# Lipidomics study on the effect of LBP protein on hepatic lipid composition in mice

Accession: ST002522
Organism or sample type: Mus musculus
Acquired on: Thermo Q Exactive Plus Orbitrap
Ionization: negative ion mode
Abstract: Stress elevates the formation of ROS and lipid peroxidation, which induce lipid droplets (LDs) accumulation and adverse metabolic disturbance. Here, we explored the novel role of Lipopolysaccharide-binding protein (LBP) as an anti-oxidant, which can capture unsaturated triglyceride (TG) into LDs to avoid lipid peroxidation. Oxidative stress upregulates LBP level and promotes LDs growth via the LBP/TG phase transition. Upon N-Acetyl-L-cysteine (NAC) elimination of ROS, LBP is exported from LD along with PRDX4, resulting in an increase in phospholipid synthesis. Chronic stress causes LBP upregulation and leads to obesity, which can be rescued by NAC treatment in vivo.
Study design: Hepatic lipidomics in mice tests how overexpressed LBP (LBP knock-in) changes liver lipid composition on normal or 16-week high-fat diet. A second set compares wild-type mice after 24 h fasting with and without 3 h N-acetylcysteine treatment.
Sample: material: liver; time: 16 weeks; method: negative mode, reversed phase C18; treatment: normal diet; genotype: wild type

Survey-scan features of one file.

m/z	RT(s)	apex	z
960.4562	581	6.0e4	-
1142.4249	581	5.1e4	-
350.1230	581	4.8e4	-
225.1475	581	4.3e4	-
288.9344	582	8.9e4	-
439.8854	582	6.7e4	-
267.1417	582	5.6e4	-
282.2499	582	4.4e4	-
299.9169	584	1.4e5	-
258.9139	584	1.3e5	-
435.8911	584	1.0e5	-
761.5289	584	9.3e4	-
215.0673	584	5.1e4	-
1038.4803	584	5.0e4	-
514.8896	585	2.5e5	-
211.8809	585	1.5e5	-
524.8454	585	9.2e4	-
300.8999	585	5.4e4	-
384.8723	585	4.8e4	-
424.9083	585	4.4e4	-
410.8616	585	4.3e4	-
498.9126	585	4.1e4	-
604.8688	585	4.0e4	-
718.8517	585	3.6e4	-
1478.8655	586	2.1e5	1
588.8945	586	1.4e5	-
440.8855	586	9.9e4	-
368.8869	586	8.4e4	-
316.8849	586	6.6e4	-
578.8654	586	5.2e4	-
566.8340	586	4.9e4	-
386.8565	586	4.4e4	-
978.4366	586	4.0e4	-
333.9358	586	3.9e4	-
462.8753	588	2.1e5	-
320.8840	588	1.3e5	-
322.9019	588	1.1e5	-
436.8746	588	9.8e4	-
666.8373	588	6.5e4	-
822.4773	588	6.3e4	-
572.8498	588	5.9e4	-
1207.7617	588	5.7e4	-
556.8773	588	4.8e4	-
644.8463	588	4.7e4	-
963.4681	588	4.6e4	-
540.8177	588	4.4e4	-
634.8212	588	3.7e4	-
512.8753	588	3.7e4	-
1452.8496	589	1.8e5	1
968.4803	589	1.7e5	-
901.4968	589	1.7e5	-
906.5800	589	1.2e5	-
824.5405	589	1.2e5	1
982.5678	589	9.2e4	-
1036.4676	589	7.6e4	-
536.8803	589	6.7e4	-
894.4770	589	6.7e4	-
385.9364	589	4.1e4	-
952.5439	590	1.8e5	-
372.8990	590	9.0e4	-
312.2240	590	5.7e4	-
1091.5205	592	1.7e5	-
1020.5252	592	8.6e4	1
455.0989	592	7.7e4	-
1014.5084	592	5.9e4	1
743.5287	592	5.5e4	-
527.3553	592	4.1e4	-
295.1892	592	4.0e4	-
271.1532	592	3.7e4	-
1008.5451	593	2.1e5	1
1076.5313	593	1.8e5	1
923.5762	593	1.2e5	-
1160.4967	593	1.2e5	-
930.5487	593	1.1e5	-
280.9362	593	1.0e5	-
1212.5038	593	1.0e5	1
1031.5441	593	9.0e4	-
1159.5058	593	7.9e4	-
219.8977	593	6.9e4	-
472.3330	593	6.7e4	-
371.8984	593	6.6e4	-
334.8951	593	5.4e4	-
255.1945	593	5.1e4	-
253.1428	593	4.8e4	-
327.2518	593	4.4e4	-
1227.4916	593	3.7e4	-
221.8404	593	3.6e4	-
1150.5361	595	2.2e5	1
936.5448	595	2.1e5	1
1004.5323	595	1.6e5	1
219.6467	595	1.3e5	-
842.5871	595	1.3e5	1
1144.5171	595	1.2e5	-
1218.5223	595	1.0e5	1
1072.5204	595	9.4e4	-
990.5618	595	8.7e4	-
962.5478	595	8.1e4	-
219.6532	595	6.8e4	-
702.5047	595	6.7e4	-
1088.5101	595	5.9e4	-
284.1929	595	4.5e4	-
231.0030	595	4.4e4	-
227.1632	595	4.2e4	-
360.9718	595	3.9e4	-
403.2616	595	3.6e4	-
229.8722	596	1.0e5	-
402.8821	596	9.1e4	-
329.2311	596	7.8e4	-
792.5405	596	7.4e4	-
230.0472	596	4.6e4	-
207.1007	596	3.7e4	-
226.9640	597	1.3e5	-
301.5386	597	1.0e5	-
388.8713	597	9.3e4	-
926.4681	597	8.9e4	-
335.8886	597	8.3e4	-
956.4806	597	7.7e4	-
746.4818	597	5.7e4	-
219.8435	597	5.3e4	-
252.7759	597	3.9e4	-
412.8495	597	3.9e4	-
902.5091	599	2.1e5	1
888.4927	599	1.7e5	-
276.7972	599	1.6e5	-
362.9382	599	1.5e5	-
788.5770	599	1.2e5	1
456.8581	599	1.0e5	-
970.4948	599	9.6e4	-
248.8980	599	8.4e4	-
390.8893	599	8.2e4	-
430.9250	599	6.6e4	-
576.8597	599	6.3e4	-
215.0636	599	5.9e4	-
572.8499	599	5.6e4	-
443.8623	599	5.1e4	-
624.8647	599	4.8e4	-
386.8565	599	4.6e4	-
404.9267	599	4.6e4	-
507.8726	599	4.1e4	-
370.8837	599	4.0e4	-
326.9009	600	2.6e5	-
816.5116	600	2.3e5	1
588.8944	600	1.8e5	-
254.9149	600	1.7e5	-
211.8808	600	1.7e5	-
530.8625	600	1.6e5	-
582.8771	600	1.5e5	-
384.8591	600	1.2e5	-
598.8506	600	1.1e5	-
442.8910	600	1.0e5	-
374.9040	600	1.0e5	-
238.9298	600	1.0e5	-
468.8933	600	9.9e4	-
510.8778	600	9.8e4	-
884.4977	600	9.7e4	1
928.5252	600	9.6e4	-
508.8727	600	8.6e4	-
504.8615	600	8.0e4	-
650.8639	600	7.3e4	-
592.8331	600	7.0e4	-
400.9064	600	6.7e4	-
656.8815	600	6.6e4	-
308.9139	600	5.7e4	-
420.9029	600	5.1e4	-
279.8547	600	4.9e4	-
336.9393	600	4.4e4	-
225.8953	600	4.3e4	-
458.8771	600	4.3e4	-
306.9169	601	1.6e5	-
861.5419	601	7.2e4	-
498.9125	601	5.0e4	-
660.8201	601	4.4e4	-
1038.4830	601	4.2e4	-
550.8584	601	4.1e4	-
325.8598	601	4.1e4	-
367.9039	603	1.7e5	-
1025.2484	603	1.6e5	-
294.9512	603	1.2e5	-
774.5391	603	9.3e4	-
1112.4725	603	7.4e4	-
316.8725	603	6.1e4	-
218.9804	603	5.2e4	-
275.1480	603	3.9e4	-
513.3760	603	3.8e4	-
836.5126	604	2.5e5	-
1050.5034	604	2.3e5	-
976.5006	604	1.8e5	-
904.5015	604	1.6e5	-
924.4860	604	1.5e5	-
1118.4892	604	1.4e5	-
992.4729	604	1.3e5	-
1044.4878	604	1.2e5	-
1060.4643	604	1.1e5	1
830.5190	604	1.0e5	-
838.5128	604	8.8e4	-
860.4633	604	7.5e4	-
215.0236	604	6.6e4	-
232.9130	604	4.2e4	-
229.1788	604	3.9e4	-
225.9581	606	5.9e4	-
258.9495	606	3.9e4	-
342.2343	606	3.7e4	-
230.9539	607	2.2e5	-
998.5010	607	1.3e5	-
1138.4889	607	1.0e5	-
1066.4885	607	9.5e4	-
298.9998	607	4.7e4	-
864.5266	608	2.1e5	1
1070.5022	608	2.1e5	-
1086.4762	608	2.0e5	1
924.5214	608	1.8e5	-
956.5212	608	1.7e5	-
957.5293	608	1.7e5	-
842.5861	608	1.5e5	-
946.4989	608	1.5e5	-
954.4628	608	1.2e5	-
1063.4852	608	9.0e4	1
214.9499	608	8.3e4	-
225.1112	608	7.4e4	-
918.5506	610	2.4e5	-
377.2702	610	2.1e5	-
1700.1158	610	1.7e5	1
1467.8671	610	1.3e5	-
241.1062	610	1.1e5	-
218.1401	610	9.5e4	-
309.1686	610	8.9e4	-
215.1633	610	6.4e4	-
698.5084	611	2.6e5	-
928.5880	611	2.0e5	-
201.3994	611	1.9e5	-
750.5396	611	1.8e5	-
991.5051	611	1.3e5	-
995.4992	611	1.2e5	-
307.0338	611	1.2e5	-
267.1946	611	1.0e5	-
207.0644	611	8.9e4	-
216.0049	613	2.0e5	-
257.1737	613	1.4e5	-
457.3141	613	1.2e5	-
314.2396	613	1.0e5	-
213.0132	613	8.2e4	-
1440.8479	614	1.9e5	1
920.4909	614	1.6e5	-
213.6530	614	1.6e5	-
213.8975	614	1.6e5	-
307.1893	614	1.2e5	-
229.1063	614	1.1e5	-
312.2241	614	9.9e4	-
211.0957	614	9.6e4	-
215.9857	614	8.8e4	-
912.5454	615	2.3e5	-
906.5475	615	2.3e5	-
1000.5168	615	2.1e5	-
724.5241	615	1.9e5	-
871.5772	615	1.6e5	-
938.5486	615	1.5e5	-
1136.4899	615	1.0e5	-
241.1426	615	1.0e5	-
202.0127	615	1.0e5	-
1006.5351	615	9.4e4	-
294.1770	615	8.9e4	-
1052.5320	617	1.9e5	-
1126.5343	617	1.8e5	-
994.4969	617	1.7e5	-
980.5327	617	1.3e5	-
776.5479	617	1.2e5	-
904.5154	617	9.2e4	-
827.6234	617	8.0e4	-
1472.8750	618	1.8e5	1
879.5137	618	7.9e4	-
326.9010	619	2.6e5	-
280.9363	619	1.1e5	-
946.4995	619	8.1e4	-
812.5353	619	7.3e4	-
254.9370	619	4.3e4	-
514.8896	621	2.5e5	-
520.9068	621	2.4e5	-
462.8752	621	1.6e5	-
582.8778	621	1.5e5	-
254.9149	621	1.5e5	-
530.8621	621	1.4e5	-
306.9169	621	1.4e5	-
362.9386	621	1.2e5	-
588.8945	621	1.2e5	-
211.8809	621	1.2e5	-
374.9042	621	1.1e5	-
456.8581	621	1.1e5	-
294.9512	621	1.1e5	-
322.9019	621	1.1e5	-
238.9298	621	1.0e5	-
384.8594	621	9.9e4	-
402.8822	621	9.6e4	-
440.8859	621	9.4e4	-
435.8911	621	9.4e4	-
388.8711	621	8.5e4	-
368.8871	621	8.4e4	-
504.8616	621	8.1e4	-
886.5492	621	7.6e4	-
288.9343	621	7.2e4	-
390.8896	621	6.5e4	-
508.8718	621	6.3e4	-
524.8456	621	6.3e4	-
455.0988	621	5.8e4	-
218.9806	621	5.2e4	-
650.4942	622	1.4e5	-
214.9981	622	1.3e5	-
598.8502	622	1.1e5	-
839.5578	622	9.4e4	-
372.8988	622	6.2e4	-
289.8834	622	5.1e4	-
279.8547	622	4.3e4	-
316.0339	622	4.2e4	-
1170.5219	624	1.8e5	1
493.2386	624	1.2e5	-
726.5407	624	1.1e5	-
1092.5057	624	9.1e4	-
215.0658	624	6.5e4	-
257.1012	624	4.9e4	-
213.1478	624	4.9e4	-
221.0227	625	2.3e5	-
1112.4912	625	2.1e5	1
1103.5370	625	1.8e5	1
925.5935	625	1.3e5	-
1164.5034	625	1.3e5	-
1017.5208	625	1.2e5	-
1085.5073	625	1.0e5	1
1089.4994	625	9.5e4	1
219.0853	625	8.4e4	-
1080.5407	625	7.7e4	-
1118.5078	625	7.7e4	-
887.5570	625	7.5e4	-
980.4792	625	7.2e4	-
329.2310	625	7.1e4	-
285.9063	625	6.3e4	-
738.5046	625	6.1e4	-
239.9476	625	6.0e4	-
271.1534	625	5.1e4	-
912.4959	626	2.5e5	1
944.5672	626	2.3e5	1
1752.1479	626	2.0e5	1
207.9036	626	1.5e5	-
1012.5540	626	1.4e5	1
1050.5233	626	1.3e5	1
874.6120	626	1.1e5	-
224.6437	626	9.0e4	-
283.2622	626	9.0e4	-
208.1485	626	7.7e4	-
228.1586	626	6.6e4	-
299.0000	626	6.0e4	-
522.1912	626	5.8e4	-
832.5028	626	5.7e4	-
299.9583	626	4.3e4	-
214.1431	626	4.1e4	-
1096.5170	628	2.3e5	1
770.5644	628	2.2e5	1
982.5359	628	1.9e5	1
972.5158	628	1.5e5	1
950.5378	628	1.4e5	1
1024.5208	628	1.3e5	1
361.1609	628	1.2e5	-
724.5250	628	1.2e5	-
1180.4772	628	1.1e5	1
236.1035	628	1.1e5	-
239.0906	628	9.6e4	-
335.8886	628	8.0e4	-
1232.4910	628	7.8e4	-
217.1059	628	7.3e4	-
506.3318	628	6.2e4	-
299.2207	628	6.2e4	-
1238.5093	628	5.7e4	-
202.9377	628	4.8e4	-
297.1683	628	4.5e4	-
243.0602	628	3.6e4	-
774.5407	629	1.4e5	-
243.0857	629	8.1e4	-
346.0155	629	7.5e4	-
281.1738	629	6.4e4	-
255.1220	629	6.0e4	-
341.2673	629	5.7e4	-
253.1427	629	5.3e4	-
253.1064	629	5.1e4	-
275.1118	629	4.1e4	-
774.4777	631	1.4e5	-
894.4856	632	1.2e5	-
1553.1244	632	9.6e4	-
239.1270	632	6.8e4	-
293.2102	632	6.2e4	-
1048.4400	633	1.9e5	1
208.6306	633	1.3e5	-
908.4634	633	1.2e5	-
829.5313	633	1.1e5	-
1025.4503	633	1.0e5	-
232.9297	633	1.0e5	-
390.8676	633	1.0e5	-
961.4699	633	9.0e4	-
1028.4558	633	8.3e4	-
229.8723	633	8.2e4	-
241.1791	633	7.9e4	-
309.1688	633	6.6e4	-
918.4824	635	2.3e5	1
